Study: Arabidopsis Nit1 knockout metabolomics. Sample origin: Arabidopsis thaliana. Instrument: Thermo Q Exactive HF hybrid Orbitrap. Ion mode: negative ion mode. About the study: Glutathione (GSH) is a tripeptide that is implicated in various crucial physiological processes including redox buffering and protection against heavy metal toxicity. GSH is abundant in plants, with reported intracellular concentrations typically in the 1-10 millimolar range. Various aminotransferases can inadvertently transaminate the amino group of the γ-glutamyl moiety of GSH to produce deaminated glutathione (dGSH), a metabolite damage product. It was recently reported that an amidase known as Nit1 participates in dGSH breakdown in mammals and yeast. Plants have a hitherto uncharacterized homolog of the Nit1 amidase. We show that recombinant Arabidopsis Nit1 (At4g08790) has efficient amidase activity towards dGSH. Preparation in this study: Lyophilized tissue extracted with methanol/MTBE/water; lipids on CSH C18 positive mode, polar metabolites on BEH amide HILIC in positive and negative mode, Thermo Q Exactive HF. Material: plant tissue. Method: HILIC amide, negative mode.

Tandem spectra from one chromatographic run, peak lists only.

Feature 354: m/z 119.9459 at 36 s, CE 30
61.9871 100

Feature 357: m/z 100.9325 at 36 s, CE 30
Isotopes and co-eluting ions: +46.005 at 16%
90.9233 1
100.9324 100

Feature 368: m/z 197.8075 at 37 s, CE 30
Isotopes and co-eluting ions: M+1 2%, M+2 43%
61.9870 4
153.8990 5
160.8414 36
162.8384 91
197.8076 100

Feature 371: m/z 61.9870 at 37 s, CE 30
61.9870 100

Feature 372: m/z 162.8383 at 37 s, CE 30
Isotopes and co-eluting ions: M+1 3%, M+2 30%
61.9871 24
116.9196 2
162.8384 100

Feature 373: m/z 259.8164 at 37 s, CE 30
221.8423 100
223.8394 56
259.8170 8

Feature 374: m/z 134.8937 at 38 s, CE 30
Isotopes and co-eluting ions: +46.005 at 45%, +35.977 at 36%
52.3596 2
63.2278 2
73.0719 2
75.2781 2
109.5635 2
113.7600 2
134.8937 100

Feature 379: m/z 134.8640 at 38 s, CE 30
50.9549 1
134.8644 100

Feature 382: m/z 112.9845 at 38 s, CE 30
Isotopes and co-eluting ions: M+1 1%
58.5841 48
64.9609 50
68.9943 100
70.0968 50

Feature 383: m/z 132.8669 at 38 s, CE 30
71.0125 2
115.0030 3
119.1263 1
129.0786 1
132.8668 100

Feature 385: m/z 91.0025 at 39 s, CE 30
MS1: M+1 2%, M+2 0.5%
53.8965 83
54.2686 100
68.2204 93

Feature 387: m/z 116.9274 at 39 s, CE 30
73.0283 2
99.9247 17
116.9275 100

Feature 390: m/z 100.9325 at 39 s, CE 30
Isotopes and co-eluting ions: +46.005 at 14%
73.0285 1
100.9325 100

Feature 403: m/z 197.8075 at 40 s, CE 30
61.9870 5
153.8986 4
160.8413 35
162.8383 87
197.8076 100

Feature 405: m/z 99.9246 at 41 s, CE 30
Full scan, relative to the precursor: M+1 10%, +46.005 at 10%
56.5911 1
67.3379 1
80.7651 1
87.1129 1
97.9183 1
99.9247 100

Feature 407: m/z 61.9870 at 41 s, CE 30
61.9870 100

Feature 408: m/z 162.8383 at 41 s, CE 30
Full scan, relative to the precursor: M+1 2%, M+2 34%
61.9871 25
162.8384 100

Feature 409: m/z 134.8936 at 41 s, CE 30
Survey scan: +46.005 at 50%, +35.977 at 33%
70.0545 2
70.9869 2
134.8937 100

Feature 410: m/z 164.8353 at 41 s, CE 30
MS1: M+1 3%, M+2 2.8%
61.9870 7
73.9060 1
84.8743 1
105.0183 1
121.0283 8
164.8356 100

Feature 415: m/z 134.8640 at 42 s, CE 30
51.9073 2
55.0175 1
62.9786 1
134.8643 100

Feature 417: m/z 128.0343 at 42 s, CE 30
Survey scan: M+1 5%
83.3500 2
128.0343 100

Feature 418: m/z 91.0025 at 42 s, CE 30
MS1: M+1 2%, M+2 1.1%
68.9524 100

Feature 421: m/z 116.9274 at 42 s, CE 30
99.9247 16
116.9275 100

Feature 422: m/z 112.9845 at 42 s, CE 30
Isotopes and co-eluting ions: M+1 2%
57.4287 70
64.2457 84
68.9947 100
74.9113 79
107.3373 92

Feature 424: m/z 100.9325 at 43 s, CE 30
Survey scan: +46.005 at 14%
99.9247 51
100.9036 1
100.9324 100
100.9593 1

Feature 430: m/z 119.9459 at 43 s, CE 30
61.9870 100

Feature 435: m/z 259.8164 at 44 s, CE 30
221.8423 100
223.8392 60
259.8167 8

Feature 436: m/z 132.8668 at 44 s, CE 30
66.9579 1
71.0126 3
73.9797 1
115.0027 3
132.8670 100

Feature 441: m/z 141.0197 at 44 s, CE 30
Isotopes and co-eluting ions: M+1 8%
65.0131 15
114.0087 100
141.0194 70

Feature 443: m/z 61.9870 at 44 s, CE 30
61.9870 100

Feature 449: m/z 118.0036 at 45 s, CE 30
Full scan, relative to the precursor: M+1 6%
65.9972 8
100.9248 8
118.0036 100

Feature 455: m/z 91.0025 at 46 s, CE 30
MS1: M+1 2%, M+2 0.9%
52.5293 6
91.0055 100

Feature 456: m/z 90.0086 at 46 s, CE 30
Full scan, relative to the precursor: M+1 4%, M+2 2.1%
90.0086 100

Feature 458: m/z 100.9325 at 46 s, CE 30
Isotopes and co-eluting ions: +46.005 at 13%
84.9496 1
100.9325 100

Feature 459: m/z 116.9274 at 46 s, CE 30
73.0283 1
99.9247 18
116.9275 100

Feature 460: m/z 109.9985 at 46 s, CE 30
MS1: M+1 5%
64.0054 88
109.9985 100

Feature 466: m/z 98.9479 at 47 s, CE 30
82.9529 5
98.9479 100

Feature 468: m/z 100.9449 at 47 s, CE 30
84.9500 5
100.9449 100

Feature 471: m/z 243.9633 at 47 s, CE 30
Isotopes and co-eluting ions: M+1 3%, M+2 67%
98.9479 100

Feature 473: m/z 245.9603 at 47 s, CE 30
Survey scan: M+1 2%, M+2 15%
98.9479 100
100.9450 93

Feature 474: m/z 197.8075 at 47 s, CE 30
160.8414 34
162.8383 89
197.8075 100

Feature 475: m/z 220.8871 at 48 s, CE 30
98.9479 100
220.8872 6

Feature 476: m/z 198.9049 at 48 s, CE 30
98.9479 100

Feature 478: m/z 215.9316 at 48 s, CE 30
98.9479 100

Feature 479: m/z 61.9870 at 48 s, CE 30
61.9871 100

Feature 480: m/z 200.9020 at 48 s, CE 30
98.9479 94
100.9450 100

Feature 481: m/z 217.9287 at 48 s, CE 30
98.9479 93
100.9450 100
134.8936 8

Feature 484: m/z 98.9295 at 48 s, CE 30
82.9529 100

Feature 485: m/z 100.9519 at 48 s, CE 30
84.9500 100

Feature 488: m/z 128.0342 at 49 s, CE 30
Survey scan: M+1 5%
55.3215 1
56.6479 2
63.7544 2
72.3133 2
95.7092 2
128.0342 100

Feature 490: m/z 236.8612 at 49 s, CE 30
98.9479 100

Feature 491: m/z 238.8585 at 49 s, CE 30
98.9479 100
100.9451 65
116.9277 7

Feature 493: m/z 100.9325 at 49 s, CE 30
84.9499 100

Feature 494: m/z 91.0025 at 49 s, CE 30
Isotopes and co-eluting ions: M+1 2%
52.1006 90
65.1787 91
72.5284 100

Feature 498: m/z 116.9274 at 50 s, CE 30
73.0281 1
90.0086 1
99.9246 19
116.9275 100

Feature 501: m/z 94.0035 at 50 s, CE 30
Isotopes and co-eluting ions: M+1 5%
64.0054 51
94.0035 100

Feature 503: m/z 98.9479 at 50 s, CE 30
82.9529 5
98.9479 100

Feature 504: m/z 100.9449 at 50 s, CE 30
84.9500 4
100.9449 100

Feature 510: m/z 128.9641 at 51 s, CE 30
56.9792 100
128.9642 64

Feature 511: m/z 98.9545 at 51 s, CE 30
82.9529 4
98.9544 100

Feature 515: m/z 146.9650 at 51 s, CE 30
53.9455 5
58.9577 8
61.9870 100
87.9240 8
102.9474 40

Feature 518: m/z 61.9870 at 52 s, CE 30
61.9870 100

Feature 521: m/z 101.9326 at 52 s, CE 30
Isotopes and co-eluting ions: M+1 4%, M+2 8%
99.9247 27
101.9325 100

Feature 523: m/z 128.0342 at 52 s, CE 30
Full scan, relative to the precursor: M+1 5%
65.6604 1
66.1422 1
72.6439 1
82.0285 2
84.7099 1
122.9361 1
128.0342 100

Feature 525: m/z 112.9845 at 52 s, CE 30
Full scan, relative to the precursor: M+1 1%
52.6118 50
55.9952 57
68.9947 100
98.8565 46

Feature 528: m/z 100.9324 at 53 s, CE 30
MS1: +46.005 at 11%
53.0492 1
80.9597 1
84.9498 2
100.9325 100

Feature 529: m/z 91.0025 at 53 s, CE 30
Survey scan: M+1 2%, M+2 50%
51.3889 23
54.3493 21
68.2433 21
68.7376 22
72.0729 22
74.9896 100
77.5761 26

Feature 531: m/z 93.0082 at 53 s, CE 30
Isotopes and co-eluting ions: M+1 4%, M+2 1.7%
64.0053 3
65.0132 38
65.9972 12
93.0083 100

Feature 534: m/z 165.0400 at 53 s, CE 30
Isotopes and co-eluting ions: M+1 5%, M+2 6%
61.9871 4
121.0283 7
149.0087 100
165.0401 37

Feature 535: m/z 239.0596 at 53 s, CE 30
215.0037 4
223.0282 100

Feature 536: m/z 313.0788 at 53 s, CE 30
91.0209 100
93.0002 8

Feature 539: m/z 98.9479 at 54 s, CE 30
65.0918 1
82.9530 6
98.9480 100

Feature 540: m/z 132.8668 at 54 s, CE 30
66.0103 1
71.0127 4
115.0029 3
121.1560 2
132.8669 100

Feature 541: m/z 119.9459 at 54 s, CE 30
61.9871 100
